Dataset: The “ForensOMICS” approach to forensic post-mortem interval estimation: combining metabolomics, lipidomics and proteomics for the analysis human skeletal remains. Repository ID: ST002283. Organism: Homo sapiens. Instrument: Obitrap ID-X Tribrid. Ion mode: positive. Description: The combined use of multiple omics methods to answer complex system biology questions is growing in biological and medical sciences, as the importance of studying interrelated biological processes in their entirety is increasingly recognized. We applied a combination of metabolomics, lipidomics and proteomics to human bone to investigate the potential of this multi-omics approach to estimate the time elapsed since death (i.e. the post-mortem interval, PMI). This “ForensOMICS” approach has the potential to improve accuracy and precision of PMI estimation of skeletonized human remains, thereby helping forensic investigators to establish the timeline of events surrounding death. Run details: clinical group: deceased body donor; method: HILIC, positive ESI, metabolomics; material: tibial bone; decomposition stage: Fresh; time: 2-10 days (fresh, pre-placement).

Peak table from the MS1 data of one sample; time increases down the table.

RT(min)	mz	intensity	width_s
6.20	563.7358	1.3e5	8
6.20	293.1210	1.3e5	5
6.20	196.0686	1.1e5	5
6.20	534.3858	1.1e5	5
6.20	565.3593	1.1e5	17
6.20	822.5708	9.8e4	5
6.20	622.4389	9.3e4	13
6.20	651.4536	9.1e4	5
6.20	464.6326	8.9e4	4
6.20	452.3935	8.5e4	6
6.20	598.0839	8.3e4	13
6.20	467.8019	8.2e4	2
6.20	554.3924	7.0e4	5
6.20	735.0211	6.8e4	5
6.20	614.4818	6.7e4	15
6.20	776.9861	6.4e4	2
6.20	568.0286	6.2e4	11
6.20	844.5839	5.7e4	16
6.20	556.4030	5.5e4	8
6.20	121.9657	5.4e4	84
6.20	631.1205	4.6e4	2
6.20	240.1514	4.1e4	12
6.20	489.8147	4.0e4	10
6.20	749.5384	3.9e4	7
6.21	437.2347	5.8e4	16
6.21	199.1628	4.4e4	5
6.24	652.4095	1.8e5	18
6.24	271.1392	8.5e4	7
6.24	907.5599	6.3e4	7
6.24	757.0334	6.0e4	23
6.24	651.7885	5.1e4	9
6.24	684.4283	4.7e4	2
6.24	597.3794	4.2e4	8
6.25	564.3571	3.6e5	45
6.25	523.3339	2.9e5	39
6.25	493.6491	2.8e5	26
6.25	239.1480	2.7e5	103
6.25	753.9708	2.6e5	32
6.25	608.3833	2.5e5	60
6.25	533.3390	2.0e5	10
